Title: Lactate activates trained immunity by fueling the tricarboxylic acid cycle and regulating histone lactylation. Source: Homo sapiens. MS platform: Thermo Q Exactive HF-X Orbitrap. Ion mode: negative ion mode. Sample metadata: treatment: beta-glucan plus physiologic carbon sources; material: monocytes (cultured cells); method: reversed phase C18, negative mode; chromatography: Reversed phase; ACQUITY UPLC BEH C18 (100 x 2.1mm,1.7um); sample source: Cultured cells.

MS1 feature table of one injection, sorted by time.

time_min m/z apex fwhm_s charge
8.71 309.168 1.0e4 3 -
8.71 231.139 1.0e4 3 -
8.72 177.165 1.1e4 3 -
8.72 279.196 9.5e3 4 -
8.73 110.976 1.4e5 7 -
8.73 379.278 4.6e4 14 -
8.73 197.155 1.7e4 5 -
8.73 140.035 1.3e4 244 -
8.74 248.960 5.9e4 82 -
8.74 356.940 2.3e4 53 -
8.74 396.933 1.3e4 45 -
8.76 324.218 1.8e4 3 -
8.77 110.976 1.9e5 2 -
8.78 271.228 1.5e5 5 1
8.78 288.953 5.7e4 63 -
8.78 337.238 4.1e4 4 1
8.78 305.212 1.1e4 4 -
8.79 110.976 1.4e5 2 -
8.80 315.254 8.3e4 3 1
8.81 223.028 1.5e4 4 -
8.81 256.228 9.8e3 4 -
8.82 110.976 1.6e5 2 -
8.82 501.300 3.8e4 3 1
8.82 693.544 1.0e4 10 -
8.83 385.199 2.3e4 3 1
8.83 540.272 4.7e4 7 1
8.84 293.212 2.1e5 3 1
8.84 628.327 1.5e4 10 1
8.85 335.223 1.4e4 5 -
8.86 300.200 1.6e4 4 -
8.86 105.019 1.7e4 3 -
8.87 332.190 1.3e4 5 -
8.87 303.196 1.2e4 6 -
8.88 501.134 6.8e4 5 1
8.88 334.260 9.6e3 2 -
8.88 319.228 6.1e4 3 -
8.90 345.168 1.8e4 5 -
8.90 599.471 1.8e4 3 1
8.91 341.212 4.6e4 4 1
8.91 377.284 2.0e4 12 -
8.91 335.184 1.8e4 3 -
8.91 266.147 1.1e4 3 -
8.91 401.123 1.0e4 3 -
8.92 333.135 5.6e4 3 -
8.92 294.215 3.3e4 3 -
8.92 350.125 1.6e4 3 -
8.92 105.019 1.4e4 3 -
8.92 118.051 1.2e4 47 -
8.93 431.202 6.5e4 4 1
8.93 73.808 4.7e4 4 -
8.93 339.235 3.8e4 4 1
8.93 331.204 2.5e4 4 -
8.93 353.186 2.3e4 4 1
8.93 499.189 2.0e4 4 -
8.93 380.205 1.9e4 3 -
8.93 73.809 1.4e4 3 -
8.93 453.184 1.2e4 4 -
8.93 421.174 1.0e4 3 -
8.93 72.993 9.9e3 65 -
8.93 333.201 9.7e3 2 -
8.94 363.215 2.0e5 4 1
8.94 627.504 4.5e4 4 1
8.95 75.009 8.2e4 6 -
8.95 359.223 1.7e4 5 -
8.96 377.287 2.8e4 38 -
8.96 365.140 2.4e4 5 1
8.96 313.238 1.9e4 5 -
8.96 105.019 1.7e4 4 -
8.96 693.544 9.6e3 8 -
8.97 464.268 1.2e4 3 -
8.98 527.315 1.4e4 3 1
8.98 383.222 1.3e4 3 -
8.98 221.155 1.1e5 5 1
8.99 307.228 1.6e4 3 -
9.00 337.238 1.9e4 4 -
9.01 339.327 1.1e5 30 1
9.01 319.191 1.0e4 7 -
9.02 311.184 4.0e4 3 -
9.02 377.259 3.7e4 25 -
9.02 575.472 3.2e4 3 1
9.02 316.948 2.9e4 63 -
9.02 671.602 2.1e4 9 1
9.02 105.019 1.7e4 8 -
9.03 241.181 2.1e4 4 -
9.03 157.012 2.3e4 100 -
9.04 235.170 9.3e3 4 -
9.06 181.051 9.3e3 63 -
9.06 250.145 1.8e5 3 1
9.06 247.170 2.9e4 3 1
9.06 373.045 2.1e4 3 -
9.07 411.215 1.4e5 3 1
9.07 85.808 3.5e4 3 -
9.07 325.217 3.2e4 3 1
9.07 479.202 3.2e4 3 1
9.07 675.505 2.8e4 3 1
9.07 428.205 1.9e4 3 -
9.07 379.204 1.8e4 3 1
9.07 387.235 1.7e4 5 -
9.07 401.186 1.6e4 3 -
9.07 547.189 1.3e4 3 -
9.07 85.809 1.0e4 3 -
9.07 285.218 9.6e3 3 -
9.08 555.445 1.4e4 3 -
9.09 223.170 2.4e5 3 1
9.09 661.277 4.6e4 4 1
9.09 503.315 2.5e4 3 -
9.09 683.260 1.3e4 3 -
9.09 291.157 1.2e4 3 -
9.10 271.228 9.1e4 3 1
9.10 291.196 5.8e4 9 1
9.11 651.503 6.2e4 4 1
9.11 404.205 4.1e4 3 1
9.11 661.446 3.4e4 2 1
9.11 179.108 1.3e4 4 -
9.11 729.482 1.1e4 3 1
9.11 362.238 9.7e3 2 -
9.12 79.808 8.1e4 3 -
9.12 455.202 7.1e4 3 1
9.12 377.187 4.7e4 3 1
9.12 355.205 4.5e4 3 1
9.12 301.217 4.4e4 3 1
9.12 363.235 4.0e4 3 1
9.12 79.809 2.6e4 3 -
9.12 523.189 2.4e4 3 -
9.12 80.059 1.9e4 3 -
9.12 477.184 9.8e3 3 -
9.12 445.174 9.7e3 3 -
9.13 417.228 2.7e4 3 -
9.13 320.220 1.1e4 3 -
9.14 293.212 4.6e4 4 1
9.14 167.035 9.4e3 17 -
9.14 361.238 9.7e3 3 -
9.16 420.283 1.3e4 45 -
9.16 392.256 1.2e4 20 -
9.16 166.982 1.0e4 50 -
9.16 377.259 5.8e4 9 -
9.16 393.293 1.3e4 14 -
9.16 377.162 1.2e4 3 -
9.16 377.229 1.2e4 6 -
9.17 165.041 9.4e4 3 -
9.17 422.302 1.8e4 19 -
9.17 313.238 1.6e4 9 -
9.17 419.050 1.0e4 3 -
9.17 381.223 9.9e3 8 -
9.17 166.041 9.5e3 3 -
9.18 391.252 5.6e4 45 -
9.18 421.280 5.2e4 44 -
9.18 323.169 9.9e3 14 -
9.19 234.150 2.6e4 3 -
9.19 267.157 1.6e4 3 -
9.19 233.047 1.2e4 56 -
9.19 166.970 1.0e4 61 -
9.19 617.275 9.8e3 2 -
9.20 199.170 1.6e5 3 1
9.20 334.206 4.2e4 3 -
9.20 709.278 1.5e4 2 -
9.20 523.237 1.2e4 39 -
9.20 167.975 1.2e4 41 -
9.20 411.215 1.2e4 3 -
9.20 531.444 1.1e4 3 -
9.20 661.277 1.5e5 3 1
9.20 405.228 1.4e4 5 -
9.20 377.314 1.1e4 5 -
9.21 683.260 2.6e4 3 1
9.21 321.174 2.1e4 3 -
9.21 279.163 1.6e4 3 -
9.21 643.444 1.4e4 4 1
9.21 369.128 1.1e4 5 -
9.22 379.156 9.2e4 4 1
9.22 447.143 3.0e4 4 1
9.22 77.794 2.5e4 4 -
9.22 295.182 1.2e4 3 -
9.23 293.212 1.5e5 3 1
9.23 348.276 1.3e4 3 -
9.23 183.010 9.6e3 3 -
9.23 297.243 2.3e5 4 1
9.23 345.243 2.1e5 3 1
9.23 381.113 7.3e4 4 1
9.23 135.031 1.7e4 145 -
9.23 285.243 9.4e3 7 -
9.24 96.960 4.6e4 5 -
9.25 379.277 1.2e5 20 -
9.25 389.230 1.5e4 3 -
9.26 384.221 1.1e4 4 -
9.26 540.272 9.8e3 4 -
9.27 601.486 1.8e4 4 1
9.27 337.200 1.5e4 4 -
9.27 481.202 1.1e4 2 -
9.28 75.009 9.0e4 89 -
9.28 421.299 6.6e4 35 -
9.28 477.197 1.6e4 30 -
9.28 435.295 1.5e4 44 -
9.28 353.200 1.4e5 3 1
9.28 317.212 4.1e4 4 1
9.28 529.331 4.0e4 4 1
9.28 422.283 1.1e4 36 -
9.29 617.274 1.6e4 4 1
9.29 457.274 1.0e4 3 -
9.29 301.217 9.4e3 3 -
9.30 319.228 1.8e5 3 1
9.30 455.242 2.9e4 3 -
9.30 387.215 1.0e4 2 -
9.30 683.508 9.9e3 11 -
9.31 407.283 2.1e4 34 -
9.31 147.030 1.4e4 40 -
9.32 165.979 1.1e5 77 -
9.32 255.196 1.5e4 3 -
9.32 271.228 1.4e5 4 1
9.32 481.257 3.1e4 3 1
9.32 393.267 2.9e4 29 -
9.32 470.269 2.8e4 23 -
9.32 417.285 2.8e4 4 1
9.32 663.507 1.3e4 23 -
9.32 585.344 1.1e4 2 -
9.33 691.539 2.5e5 23 1
9.33 375.275 2.5e4 60 -
9.33 305.212 2.4e4 3 1
9.33 505.256 1.8e4 4 1
9.33 475.261 9.8e3 2 -
9.33 413.247 9.3e3 5 -
9.34 257.212 3.5e4 4 -
9.34 220.147 2.5e4 4 -
9.34 706.558 1.6e4 18 -
9.34 836.585 1.6e4 45 1
9.35 360.221 3.3e4 4 -
9.35 397.226 2.9e4 3 1
9.35 321.220 1.0e4 3 -
9.36 421.226 4.0e4 3 1
9.37 827.566 3.4e4 34 -
9.37 536.298 1.3e4 3 -
9.38 343.228 1.3e5 3 1
9.38 321.243 7.0e4 4 1
9.38 323.259 4.6e4 3 1
9.38 341.212 2.2e4 3 -
9.38 339.254 1.7e4 3 -
9.39 145.051 5.2e4 54 -
9.39 345.283 2.7e4 20 1
9.39 581.461 2.3e4 3 1
9.39 317.173 1.2e4 2 -
9.40 379.278 1.5e5 8 -
9.40 331.268 6.1e4 23 1
9.40 419.301 3.5e4 3 1
9.40 693.545 2.4e4 17 -
9.40 645.533 1.7e4 12 -
9.40 625.452 1.3e4 23 1
9.40 441.253 1.1e4 3 -
9.40 524.277 3.4e4 12 1
9.40 512.298 1.5e4 3 -
9.40 270.215 1.5e4 5 -
9.40 410.248 1.0e4 16 -
9.42 363.215 2.3e4 4 -
9.43 129.019 2.1e4 120 -
9.43 357.189 1.6e4 3 -
9.43 73.808 1.5e4 3 -
9.43 145.087 1.1e4 86 -
9.43 213.186 9.5e3 8 -
9.44 643.290 1.9e5 3 1
9.44 481.257 1.5e5 3 1
9.44 687.279 1.1e5 4 1
9.44 301.166 8.8e4 3 -
9.44 154.825 5.5e4 3 -
9.44 747.499 5.4e4 29 1
9.44 555.348 5.2e4 3 1
9.44 627.504 4.9e4 3 1
9.44 394.263 4.4e4 12 -
9.44 407.291 2.7e4 2 -
9.44 755.267 2.6e4 4 1
9.44 284.267 1.7e4 66 -
9.44 736.289 1.7e4 4 -
9.44 663.277 1.7e4 3 -
9.44 348.170 1.6e4 2 -
9.44 828.569 1.5e4 8 -
9.44 154.827 1.5e4 3 -
9.44 486.255 1.4e4 4 -
9.44 155.075 1.3e4 2 -
9.44 411.251 1.3e4 4 -
9.44 682.513 1.0e4 10 -
9.44 311.259 1.0e4 28 -
9.45 225.186 2.1e5 4 1
9.45 168.949 8.5e4 39 -
9.45 445.221 8.0e4 8 1
9.45 377.259 7.8e4 19 -
9.45 826.562 6.8e4 33 -
9.45 459.237 3.9e4 15 -
9.45 152.996 3.5e4 4 -
9.45 666.060 3.5e4 4 1
9.45 472.240 2.9e4 4 -
9.45 126.905 2.4e4 111 -
9.45 590.250 2.2e4 3 -
9.45 81.297 1.8e4 4 -
9.45 241.012 1.8e4 2 -
9.45 311.202 1.6e4 2 -
9.45 557.461 1.6e4 4 -
9.45 309.243 1.5e4 4 -
9.45 435.278 1.5e4 8 -
9.45 461.234 1.5e4 12 -
9.45 457.255 1.3e4 47 -
9.45 657.460 1.2e4 4 -
9.45 117.056 1.0e4 53 -
9.45 116.929 1.0e4 50 -
9.46 652.326 7.5e4 4 1
9.46 73.296 1.4e4 5 -
9.47 347.259 1.5e5 4 1
9.47 393.171 2.1e4 4 -
9.47 439.201 1.8e4 3 -
9.47 476.278 9.6e3 3 -
9.48 531.272 7.9e4 3 1
9.48 693.545 1.8e4 4 -
9.48 522.262 1.3e4 3 -
9.48 341.269 1.1e4 5 -
9.48 377.313 1.1e4 7 -
9.49 575.260 3.7e4 2 1
9.49 237.109 1.2e4 38 -
9.50 299.259 2.0e5 3 1
9.50 319.228 1.7e5 3 1
9.50 125.001 1.6e4 24 -
9.50 159.066 1.3e4 126 -
9.50 711.278 1.4e4 2 -
9.50 283.228 1.3e4 9 -
9.51 366.265 1.5e4 3 -
9.51 71.479 1.2e4 2 -
9.51 213.186 1.1e4 2 -
9.52 410.237 2.5e5 3 1
9.52 687.279 1.1e5 4 1
9.52 756.270 1.0e4 3 -
9.53 154.824 1.1e5 3 -
9.53 512.299 9.5e4 3 1
9.53 769.505 4.6e4 12 1
9.53 115.921 4.5e4 52 -
9.53 155.075 3.2e4 3 -
9.53 152.996 2.9e4 6 -
9.53 154.827 2.7e4 3 -
9.53 566.289 2.6e4 3 -
9.53 867.521 2.2e4 11 1
9.53 231.932 2.2e4 6 -
9.53 130.944 2.1e4 22 -
9.53 241.012 2.0e4 3 -
9.53 191.020 1.8e4 4 -
9.53 112.972 1.6e4 8 -
9.53 264.160 1.5e4 9 -
9.53 483.251 1.4e4 3 -
9.53 303.798 1.3e4 11 -
9.53 159.103 1.2e4 87 -
9.53 122.907 9.4e3 26 -
9.55 544.267 1.0e5 3 1
9.55 469.257 4.2e4 3 -
9.55 538.314 3.5e4 4 1
9.55 590.250 3.2e4 4 1
9.55 634.316 3.2e4 3 -
9.55 586.315 3.0e4 4 1
9.55 381.260 2.2e4 63 -
9.55 498.262 2.1e4 4 -
9.55 767.490 1.5e4 13 1
9.55 148.824 1.5e4 3 -
9.55 403.306 1.3e4 92 -
9.55 315.254 1.3e4 4 -
9.56 269.212 7.8e4 4 1
9.56 628.327 5.0e4 3 1
9.56 645.306 4.9e4 3 -
9.56 663.277 2.4e4 3 -
9.56 147.066 9.5e3 63 -
9.56 708.529 9.4e3 5 -
9.57 275.201 1.7e5 4 1
9.57 531.272 1.6e5 4 1
9.57 562.315 5.0e4 5 1
9.57 522.262 3.7e4 3 1
9.57 610.316 3.0e4 4 -
9.57 578.289 2.4e4 3 -
9.57 520.267 2.4e4 4 -
9.57 474.262 2.1e4 4 -
9.58 94.320 9.8e4 4 -
9.58 377.284 5.1e4 32 -
9.58 399.269 3.0e4 4 -
9.58 604.325 1.9e4 3 -
9.58 305.248 1.1e4 43 -
9.58 156.955 9.5e3 43 -
9.59 126.820 7.1e4 4 -
9.59 552.272 3.3e4 4 1
9.59 186.114 3.1e4 94 -
9.59 643.248 2.4e4 3 -
9.59 377.230 1.7e4 14 -
9.59 126.822 1.7e4 3 -
9.59 127.071 1.7e4 2 -
9.59 173.118 1.1e4 44 -
9.59 253.217 1.1e4 17 -
9.60 379.279 2.1e5 15 -
9.60 377.258 9.6e4 12 -
9.60 575.260 9.4e4 3 1
9.60 345.244 8.4e4 3 1
9.60 603.502 7.7e4 3 1
9.60 531.346 7.6e4 3 1
9.60 239.060 6.5e4 3 -
9.60 880.610 5.4e4 31 1
9.60 705.555 3.3e4 12 -
9.60 339.215 2.6e4 3 -
9.60 325.275 2.6e4 4 -
9.60 165.041 2.6e4 3 -
9.60 223.028 2.5e4 3 -
9.60 185.082 2.2e4 130 -
9.60 483.281 1.9e4 4 -
